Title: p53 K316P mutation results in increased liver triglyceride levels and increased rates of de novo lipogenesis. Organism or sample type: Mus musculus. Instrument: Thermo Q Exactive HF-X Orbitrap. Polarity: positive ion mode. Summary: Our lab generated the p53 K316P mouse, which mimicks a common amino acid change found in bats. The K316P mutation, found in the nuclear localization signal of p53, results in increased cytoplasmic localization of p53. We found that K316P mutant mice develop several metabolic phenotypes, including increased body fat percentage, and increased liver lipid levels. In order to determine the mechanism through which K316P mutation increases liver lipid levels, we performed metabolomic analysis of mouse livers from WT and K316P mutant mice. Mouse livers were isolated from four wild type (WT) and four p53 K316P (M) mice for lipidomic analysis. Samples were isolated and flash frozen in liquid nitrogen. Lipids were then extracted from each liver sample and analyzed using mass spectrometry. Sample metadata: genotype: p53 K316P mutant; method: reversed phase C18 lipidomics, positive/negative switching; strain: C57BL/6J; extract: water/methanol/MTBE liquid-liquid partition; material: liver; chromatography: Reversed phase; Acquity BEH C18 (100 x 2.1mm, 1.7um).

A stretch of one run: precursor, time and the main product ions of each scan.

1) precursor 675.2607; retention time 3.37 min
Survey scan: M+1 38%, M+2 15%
60.984 748
61.011 378
89.060 381
154.068 338
184.074 390
302.209 999
362.662 306
675.263 899

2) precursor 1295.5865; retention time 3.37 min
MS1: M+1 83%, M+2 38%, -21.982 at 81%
659.287 999

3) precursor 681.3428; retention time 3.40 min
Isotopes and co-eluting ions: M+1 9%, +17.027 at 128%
60.982 999
87.004 450
211.138 533
302.160 689
559.844 449
563.247 445

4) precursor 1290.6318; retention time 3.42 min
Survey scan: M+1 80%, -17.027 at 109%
104.107 39
215.153 57
337.024 60
393.087 86
469.119 53
525.181 320
581.243 999
637.305 818

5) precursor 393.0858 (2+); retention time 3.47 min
57.071 122
83.050 284
151.015 45
163.016 55
175.016 45
239.046 40
260.993 31
337.023 999
393.086 625

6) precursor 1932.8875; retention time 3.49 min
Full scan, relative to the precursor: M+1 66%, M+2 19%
659.287 999
660.291 336

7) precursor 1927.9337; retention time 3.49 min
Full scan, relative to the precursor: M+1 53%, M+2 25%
214.799 63
337.024 57
393.085 95
469.118 54
525.181 294
526.185 77
581.243 922
582.247 276
637.306 999
638.310 339

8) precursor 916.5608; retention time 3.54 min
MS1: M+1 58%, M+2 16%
218.262 39
337.024 160
393.086 154
469.120 92
525.180 356
581.243 999
637.305 388

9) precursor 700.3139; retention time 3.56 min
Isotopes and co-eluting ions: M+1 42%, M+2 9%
659.287 999

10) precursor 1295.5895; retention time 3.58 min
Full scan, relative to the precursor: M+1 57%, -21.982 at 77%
104.107 34
659.288 999

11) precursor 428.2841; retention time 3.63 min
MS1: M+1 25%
85.029 7
134.008 5
283.894 5
325.329 6
372.223 15
385.110 5
421.476 6
428.285 999

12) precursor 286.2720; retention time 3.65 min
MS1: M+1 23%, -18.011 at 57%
58.066 6
60.980 6
241.235 12
268.301 11
286.272 999

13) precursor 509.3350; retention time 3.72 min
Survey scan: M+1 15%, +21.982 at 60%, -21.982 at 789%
100.112 53
120.966 86
195.003 69
215.875 124
346.332 176
386.324 48
448.280 223
466.292 999
509.336 125

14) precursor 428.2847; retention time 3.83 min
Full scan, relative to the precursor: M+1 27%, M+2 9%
85.028 6
225.012 5
325.331 10
372.224 14
428.284 999

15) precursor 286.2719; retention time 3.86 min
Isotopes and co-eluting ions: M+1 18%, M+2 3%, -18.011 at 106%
60.981 8
241.235 8
286.272 999

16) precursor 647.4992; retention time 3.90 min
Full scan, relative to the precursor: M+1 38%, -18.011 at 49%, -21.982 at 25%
60.944 47
60.947 52
92.999 33
112.065 38
150.089 67
165.142 35
184.074 112
192.100 44
194.116 142
208.131 69
214.901 368
216.214 46
220.131 332
223.118 117
234.147 45
236.123 37
280.152 164
318.240 61
334.230 42
336.252 47
350.229 55
369.802 44
647.490 999

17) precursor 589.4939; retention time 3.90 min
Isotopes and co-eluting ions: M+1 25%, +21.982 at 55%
60.942 32
60.945 19
81.885 15
106.999 15
137.175 17
214.894 152
308.221 53
310.238 21
336.255 38
554.462 39
571.482 24
589.494 999

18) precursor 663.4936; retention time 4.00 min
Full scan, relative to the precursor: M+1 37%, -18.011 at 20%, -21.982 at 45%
60.981 54
127.110 32
164.104 29
180.099 66
184.073 81
192.100 25
196.094 104
210.110 436
255.863 29
320.256 218
335.971 27
366.225 402
368.070 26
439.201 60
495.267 194
551.330 54
663.487 999

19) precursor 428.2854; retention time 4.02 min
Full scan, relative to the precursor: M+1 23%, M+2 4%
66.917 6
85.029 16
257.873 6
313.283 6
325.331 12
372.221 20
428.284 999

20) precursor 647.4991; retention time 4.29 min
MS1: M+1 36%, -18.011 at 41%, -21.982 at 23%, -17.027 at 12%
60.984 134
63.056 52
89.060 57
128.927 54
150.089 87
180.100 131
194.116 201
206.116 170
220.131 487
223.119 175
280.153 309
320.257 93
336.250 73
350.232 107
371.953 63
647.493 999

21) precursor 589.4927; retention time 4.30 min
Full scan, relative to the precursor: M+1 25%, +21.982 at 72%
60.944 46
214.884 165
214.909 42
308.221 39
336.252 69
427.680 23
430.996 30
496.439 24
554.456 62
571.478 48
589.492 999

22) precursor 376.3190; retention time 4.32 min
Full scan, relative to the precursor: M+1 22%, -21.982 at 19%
191.080 22
216.229 110
263.969 26
368.346 29
376.318 999

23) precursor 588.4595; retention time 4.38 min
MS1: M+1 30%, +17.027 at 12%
60.981 35
199.888 17
291.192 45
292.224 91
306.204 27
318.240 19
319.224 37
320.256 141
588.463 999

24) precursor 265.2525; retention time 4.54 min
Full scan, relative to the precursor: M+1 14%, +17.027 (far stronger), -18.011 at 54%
55.055 92
57.071 103
67.055 99
69.071 235
71.086 66
81.070 209
83.086 291
85.102 37
93.070 52
95.086 263
97.065 74
97.102 293
107.086 74
109.101 170
111.081 75
111.117 136
121.101 157
123.117 82
125.096 40
135.117 180
137.133 48
149.132 129
151.148 54
163.148 65
177.164 38
191.180 37
247.242 296
265.252 999

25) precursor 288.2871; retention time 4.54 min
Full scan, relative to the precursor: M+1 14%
90.977 6
288.287 999

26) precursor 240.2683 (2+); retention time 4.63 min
55.055 23
57.071 67
58.066 20
69.070 116
71.086 38
81.070 39
83.086 113
85.102 26
93.070 20
95.086 59
97.065 31
97.102 75
100.076 40
109.101 53
111.081 30
111.117 39
114.092 47
121.102 40
123.117 32
125.096 21
125.133 20
128.107 34
135.117 50
149.133 52
183.174 36
205.195 131
223.205 93
240.268 999

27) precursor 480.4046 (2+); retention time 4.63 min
55.055 36
57.071 45
60.081 171
60.839 35
69.070 60
83.086 83
85.029 999
95.086 35
97.101 72
111.117 34
144.102 50
215.389 124
480.405 935

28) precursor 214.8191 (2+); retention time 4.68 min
56.381 410
57.473 413
73.049 383
73.222 385
88.076 738
95.086 999
108.695 451
162.601 464
171.248 457
173.133 563
218.940 941
218.962 547

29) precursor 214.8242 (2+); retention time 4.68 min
60.627 859
74.097 779
88.076 943
123.595 553
179.170 616
209.955 534
218.922 923
218.946 999

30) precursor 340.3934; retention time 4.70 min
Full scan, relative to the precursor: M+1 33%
57.071 7
60.081 5
176.002 8
186.022 7
190.016 6
340.394 999

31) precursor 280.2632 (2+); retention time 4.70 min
55.055 78
57.070 94
67.055 120
69.070 191
71.086 76
81.070 298
83.086 222
95.086 390
97.102 213
100.076 96
107.086 103
109.102 285
114.091 107
119.086 88
121.102 144
123.117 179
133.102 149
135.117 135
147.117 89
149.133 101
151.148 77
161.132 104
163.148 119
165.164 90
220.060 138
245.226 480
263.237 512
280.264 999

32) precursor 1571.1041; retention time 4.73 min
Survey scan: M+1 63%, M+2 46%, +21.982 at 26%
184.073 679
506.362 158
524.371 999
1047.731 55

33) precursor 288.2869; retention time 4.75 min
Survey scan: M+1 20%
288.287 999

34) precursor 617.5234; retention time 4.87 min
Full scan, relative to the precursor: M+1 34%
60.974 12
214.824 39
318.241 10
319.245 10
320.259 9
321.261 9
336.171 5
336.251 106
338.270 5
617.523 999

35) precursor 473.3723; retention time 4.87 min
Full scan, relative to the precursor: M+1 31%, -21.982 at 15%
60.982 14
191.116 170
191.136 9
192.101 7
194.012 6
209.127 7
210.110 198
473.373 999

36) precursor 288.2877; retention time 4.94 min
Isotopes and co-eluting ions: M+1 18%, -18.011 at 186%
288.287 999

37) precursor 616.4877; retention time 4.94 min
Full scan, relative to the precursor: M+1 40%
89.060 174
108.143 67
217.265 205
318.241 999
319.225 234
320.256 996
333.151 90
334.234 488
335.167 427
335.238 401
465.235 135

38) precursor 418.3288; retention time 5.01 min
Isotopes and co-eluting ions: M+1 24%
73.988 132
215.839 790
235.235 178
257.061 162
274.214 999
344.224 148
418.327 504

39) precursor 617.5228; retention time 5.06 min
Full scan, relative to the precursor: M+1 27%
58.995 5
89.061 6
318.240 7
320.257 9
321.261 17
336.251 124
338.268 10
379.660 5
617.522 999

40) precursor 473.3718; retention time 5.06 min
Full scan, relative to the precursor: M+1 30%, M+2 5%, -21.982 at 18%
191.116 179
192.100 10
210.110 193
214.823 36
473.372 999

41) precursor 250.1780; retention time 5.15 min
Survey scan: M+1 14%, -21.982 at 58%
69.893 15
91.055 331
93.907 13
204.193 25
250.177 999

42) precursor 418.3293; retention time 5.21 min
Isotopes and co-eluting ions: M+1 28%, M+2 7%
215.831 999
215.856 700
241.201 283
274.213 716
302.205 345
351.909 266
418.326 876

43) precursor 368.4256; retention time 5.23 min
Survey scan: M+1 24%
60.082 9
368.425 999

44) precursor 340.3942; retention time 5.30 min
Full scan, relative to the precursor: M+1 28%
57.071 5
60.081 8
60.932 6
155.143 7
214.939 20
214.965 15
340.394 999

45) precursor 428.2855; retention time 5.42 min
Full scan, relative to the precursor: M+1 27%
60.983 12
85.029 14
165.091 9
325.330 12
372.222 15
419.812 5
428.285 999

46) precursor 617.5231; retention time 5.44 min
89.060 6
318.241 6
319.225 9
320.259 28
321.261 22
336.251 104
338.269 10
617.521 999

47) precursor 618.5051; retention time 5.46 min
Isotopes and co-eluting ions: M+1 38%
60.973 9
214.817 31
214.844 13
320.257 219
321.243 16
336.249 23
337.254 22
618.512 999

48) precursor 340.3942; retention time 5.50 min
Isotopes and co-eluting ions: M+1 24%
60.081 9
60.932 7
214.948 30
340.394 999

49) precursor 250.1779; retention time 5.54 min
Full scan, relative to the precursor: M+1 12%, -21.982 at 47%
91.055 318
136.062 33
205.009 17
218.075 27
250.177 999

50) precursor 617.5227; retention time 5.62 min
89.060 6
319.225 18
320.221 9
320.260 52
321.259 56
336.250 89
617.516 999

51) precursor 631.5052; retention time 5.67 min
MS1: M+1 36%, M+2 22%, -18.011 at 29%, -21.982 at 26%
60.984 54
74.019 20
170.798 22
206.116 50
208.132 20
220.131 47
222.110 32
236.125 65
293.211 31
302.208 59
318.240 44
334.236 51
336.252 29
515.429 29
631.502 999
